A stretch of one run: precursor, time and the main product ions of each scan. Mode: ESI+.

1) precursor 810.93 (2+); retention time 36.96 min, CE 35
666.08:20 680.13:56 681.07:11 722.58:16 727.85:10 736.68:100 737.66:20 788.15:14 793.13:10 1065.53:11 1164.60:22 1165.61:13 1221.67:10 1222.68:7

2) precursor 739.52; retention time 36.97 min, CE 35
306.26:2 597.52:100 598.47:42 599.44:10

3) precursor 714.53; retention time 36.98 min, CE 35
516.54:3 534.51:15 552.27:2 573.45:90 574.50:30 696.43:100

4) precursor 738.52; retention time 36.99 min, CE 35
597.49:100 598.48:37

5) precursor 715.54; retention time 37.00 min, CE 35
534.42:19 535.49:3 552.28:4 573.44:81 574.48:32 575.58:6 696.42:100 697.40:36

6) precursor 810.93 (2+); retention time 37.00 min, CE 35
665.90:10 666.74:11 679.77:34 680.55:34 722.38:7 722.98:6 736.62:100 737.57:16 788.17:13 1065.59:7 1164.62:19 1165.53:10 1221.58:7 1222.61:6

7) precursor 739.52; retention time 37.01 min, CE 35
597.47:100 598.48:43 599.52:9

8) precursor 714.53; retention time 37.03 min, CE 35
516.49:3 534.47:17 552.21:3 573.46:92 574.49:33 696.36:100

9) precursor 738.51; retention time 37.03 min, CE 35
597.46:100 598.43:35

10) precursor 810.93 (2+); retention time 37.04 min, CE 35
665.89:9 666.59:14 680.09:69 681.07:11 722.39:10 723.18:10 736.60:100 737.62:20 788.13:16 793.26:10 1065.53:9 1164.65:21 1165.65:12 1221.61:9

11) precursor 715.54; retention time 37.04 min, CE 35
534.42:15 535.47:6 552.35:4 573.49:91 574.51:33 575.46:5 696.42:100 697.42:36

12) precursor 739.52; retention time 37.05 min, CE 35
597.52:100 598.54:41 599.59:9

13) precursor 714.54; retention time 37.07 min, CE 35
516.60:2 534.49:16 573.49:95 574.56:30 696.41:100

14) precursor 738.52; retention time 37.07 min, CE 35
597.47:100 598.51:36

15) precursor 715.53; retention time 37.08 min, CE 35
534.44:16 535.46:5 551.92:3 573.44:91 574.49:35 575.61:5 696.38:100 697.40:40

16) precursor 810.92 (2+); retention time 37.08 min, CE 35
666.15:26 680.09:100 681.06:26 722.70:24 736.35:87 736.98:57 737.65:33 788.13:24 793.57:12 1065.63:14 1164.61:28 1165.56:16 1221.67:15 1222.64:11

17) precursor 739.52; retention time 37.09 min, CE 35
597.51:100 598.53:38 599.51:8

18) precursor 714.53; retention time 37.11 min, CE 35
516.53:2 534.40:19 573.51:99 574.48:31 696.40:100

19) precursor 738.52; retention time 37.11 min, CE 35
597.47:100 598.47:32

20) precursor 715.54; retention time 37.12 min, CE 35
534.40:18 535.52:5 552.06:4 573.43:91 574.51:39 575.61:6 696.39:100 697.48:36

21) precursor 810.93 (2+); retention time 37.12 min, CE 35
666.17:30 680.12:83 681.01:19 722.66:22 727.85:9 736.43:100 737.21:86 788.12:25 793.12:11 1065.60:11 1164.58:26 1165.64:15 1221.64:14 1222.69:11

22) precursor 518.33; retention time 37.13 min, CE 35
184.17:100 185.12:6 500.36:45 501.37:12

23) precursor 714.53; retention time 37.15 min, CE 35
516.59:2 534.39:17 552.01:2 573.50:96 574.54:37 696.41:100

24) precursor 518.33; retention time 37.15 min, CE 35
184.09:100 185.12:4 500.37:52 501.48:9

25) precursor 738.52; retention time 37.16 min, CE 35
597.47:100 598.54:37

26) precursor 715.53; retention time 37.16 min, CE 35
516.54:2 534.39:14 535.41:5 552.10:5 573.48:92 574.48:34 575.57:6 696.40:100 697.37:35

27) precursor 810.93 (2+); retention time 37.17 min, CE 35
665.89:12 666.68:10 679.75:31 680.55:34 722.39:12 723.09:13 736.62:100 737.61:21 788.15:13 793.05:7 1065.58:7 1164.57:20 1165.57:14 1221.63:7

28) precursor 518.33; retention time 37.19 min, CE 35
184.12:100 185.07:3 500.36:46 501.45:12

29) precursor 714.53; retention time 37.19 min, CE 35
516.64:3 534.41:13 551.91:2 573.45:100 574.50:29 601.51:3 696.35:97

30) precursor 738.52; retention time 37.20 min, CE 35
597.48:100 598.47:35

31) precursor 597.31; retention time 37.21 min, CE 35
245.46:2 335.21:3 337.33:100 338.43:3 561.29:12 579.22:21

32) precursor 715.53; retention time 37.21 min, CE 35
534.43:14 535.48:5 552.14:5 573.51:91 574.47:37 575.59:5 696.42:100 697.50:31

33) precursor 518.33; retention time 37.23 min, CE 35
184.13:100 185.23:4 500.38:43 501.44:12

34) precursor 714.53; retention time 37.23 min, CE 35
534.39:16 573.46:100 574.59:31 601.77:2 696.36:90

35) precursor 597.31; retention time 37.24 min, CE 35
335.18:4 337.43:100 338.46:4 561.30:13 579.13:21

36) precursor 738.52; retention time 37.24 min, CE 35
597.47:100 598.46:31

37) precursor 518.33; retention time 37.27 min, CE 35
184.09:100 185.17:4 500.36:46 501.42:14

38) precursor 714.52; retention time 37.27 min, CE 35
516.51:2 534.52:18 552.09:2 573.49:100 574.48:34 601.55:2 696.38:92

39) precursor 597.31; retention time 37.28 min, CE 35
335.26:4 337.30:100 338.40:4 561.33:13 579.17:24

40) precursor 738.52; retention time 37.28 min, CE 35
597.51:100 598.57:32

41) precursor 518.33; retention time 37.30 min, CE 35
184.11:100 185.07:5 500.37:46 501.48:9

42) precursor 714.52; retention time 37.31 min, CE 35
516.51:2 534.48:15 573.46:100 574.47:32 696.39:90

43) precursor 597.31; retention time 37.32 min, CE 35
335.25:3 337.32:100 338.50:3 561.39:9 579.15:17

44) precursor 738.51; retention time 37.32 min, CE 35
597.51:100 598.55:35

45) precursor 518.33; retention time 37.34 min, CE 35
184.20:100 185.17:4 500.39:47 501.50:11

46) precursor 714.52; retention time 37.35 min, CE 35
516.63:2 534.46:14 573.49:100 574.56:35 696.41:85

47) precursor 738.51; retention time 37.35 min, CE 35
597.49:100 598.50:33

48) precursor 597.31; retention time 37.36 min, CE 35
245.32:2 261.30:2 317.38:2 335.23:3 337.33:100 338.38:6 561.24:11 579.08:22

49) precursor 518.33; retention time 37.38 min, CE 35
184.09:100 185.05:3 500.42:44 501.44:11

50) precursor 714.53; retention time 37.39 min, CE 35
516.53:3 534.38:15 573.48:100 574.56:37 601.61:2 696.39:74

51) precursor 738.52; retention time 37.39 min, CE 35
597.52:100 598.47:31

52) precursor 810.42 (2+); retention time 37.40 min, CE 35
665.89:10 666.61:10 679.83:38 680.51:29 722.45:12 723.27:10 736.63:100 737.59:21 788.19:12 793.28:8 1065.56:11 1164.54:17 1165.58:10 1221.65:8

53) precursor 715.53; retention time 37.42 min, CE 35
534.44:15 535.48:3 552.20:4 573.48:100 574.49:37 575.62:5 696.40:81 697.41:24

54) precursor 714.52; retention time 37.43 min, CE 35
534.41:14 573.50:100 574.49:32 696.36:79

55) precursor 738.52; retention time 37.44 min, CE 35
597.48:100 598.53:35

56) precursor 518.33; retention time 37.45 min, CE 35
184.14:100 185.16:5 500.39:53 501.42:10

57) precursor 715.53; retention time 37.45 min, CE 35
534.42:15 535.50:3 552.28:3 573.51:100 574.46:38 575.53:8 696.42:84 697.43:29

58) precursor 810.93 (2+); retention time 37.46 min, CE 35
665.85:13 666.58:18 679.84:63 680.56:67 722.36:14 723.13:18 736.37:95 737.10:100 788.11:32 1065.58:14 1164.62:31 1165.64:20 1221.66:19 1222.66:13

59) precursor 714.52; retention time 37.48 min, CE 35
534.44:14 573.51:100 574.51:30 696.40:82

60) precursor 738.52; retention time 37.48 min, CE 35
597.49:100 598.48:34

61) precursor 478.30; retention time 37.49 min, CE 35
337.35:100 338.32:14 460.28:4

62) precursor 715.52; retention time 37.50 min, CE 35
534.40:11 535.45:3 552.14:2 573.52:100 574.50:34 575.64:6 696.41:75 697.40:27

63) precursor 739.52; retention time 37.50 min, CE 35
597.46:100 598.49:39 599.58:9

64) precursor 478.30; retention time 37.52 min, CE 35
337.32:100 338.28:17 460.30:4

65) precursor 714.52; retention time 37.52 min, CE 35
534.50:12 573.52:100 574.48:41 696.41:68

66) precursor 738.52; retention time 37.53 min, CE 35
597.44:100 598.55:35

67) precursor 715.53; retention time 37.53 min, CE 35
534.47:12 535.46:4 552.08:4 573.50:100 574.52:37 575.58:7 696.41:83 697.42:27

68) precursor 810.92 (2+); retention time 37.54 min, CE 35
666.19:18 680.14:62 681.13:12 722.57:18 727.72:5 736.63:100 737.69:13 787.87:10 788.59:11 1065.48:8 1164.57:22 1165.67:13 1221.57:9 1222.58:6

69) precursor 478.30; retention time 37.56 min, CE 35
337.32:100 338.34:16 460.23:4

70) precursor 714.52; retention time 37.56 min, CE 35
534.55:10 573.51:100 574.49:37 601.49:2 696.43:72

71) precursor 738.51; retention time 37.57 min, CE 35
597.50:100 598.57:36

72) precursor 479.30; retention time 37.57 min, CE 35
337.33:100 338.30:24 460.20:4

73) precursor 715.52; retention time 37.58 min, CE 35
534.39:11 535.51:3 552.15:2 573.53:100 574.51:39 575.55:5 696.41:70 697.45:27

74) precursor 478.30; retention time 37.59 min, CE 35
337.34:100 338.30:17 460.24:3

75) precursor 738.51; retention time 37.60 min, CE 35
597.47:100 598.46:33

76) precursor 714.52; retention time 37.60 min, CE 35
534.41:11 552.13:3 573.52:100 574.52:31 601.54:2 696.36:69

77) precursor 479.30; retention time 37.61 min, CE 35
337.31:100 338.30:22 460.25:4

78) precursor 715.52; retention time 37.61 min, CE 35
534.32:12 535.45:5 551.97:2 573.48:100 574.49:38 575.58:8 696.38:74 697.42:28

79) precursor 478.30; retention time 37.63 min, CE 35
337.39:100 338.34:16 460.23:3

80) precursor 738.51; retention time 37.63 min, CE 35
597.47:100 598.47:35

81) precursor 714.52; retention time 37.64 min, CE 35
516.56:2 534.43:13 552.06:2 573.46:100 574.55:40 601.65:2 696.36:70

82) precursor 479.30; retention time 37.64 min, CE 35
337.38:100 338.35:24 460.23:4

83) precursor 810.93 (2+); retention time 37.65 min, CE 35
666.21:19 680.10:62 681.05:16 722.71:18 736.60:100 737.50:24 787.96:8 788.69:9 793.00:6 793.65:8 1065.47:8 1164.57:18 1165.59:13 1221.62:10

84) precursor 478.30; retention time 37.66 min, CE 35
337.35:100 338.35:15 460.20:4

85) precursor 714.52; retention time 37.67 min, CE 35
516.51:2 534.40:11 552.13:2 573.48:100 574.49:30 601.64:2 696.42:69

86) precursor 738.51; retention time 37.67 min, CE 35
597.47:100 598.49:33

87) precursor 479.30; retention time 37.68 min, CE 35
337.32:100 338.31:22 339.44:2 460.25:4

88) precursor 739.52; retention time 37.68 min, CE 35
597.47:100 598.51:39 599.49:6

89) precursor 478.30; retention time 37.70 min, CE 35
337.37:100 338.44:15 460.23:3

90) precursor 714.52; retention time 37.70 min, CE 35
534.46:11 573.48:100 574.58:39 601.19:3 695.76:4 696.37:64

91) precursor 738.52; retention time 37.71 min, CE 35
597.52:100 598.50:32

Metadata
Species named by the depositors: Glycine max
Instrument: LTQ-FT (Thermo Fisher Scientific)
This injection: cultivar: Koitozairai; organism: Glycine max; tissue: green seed
Project: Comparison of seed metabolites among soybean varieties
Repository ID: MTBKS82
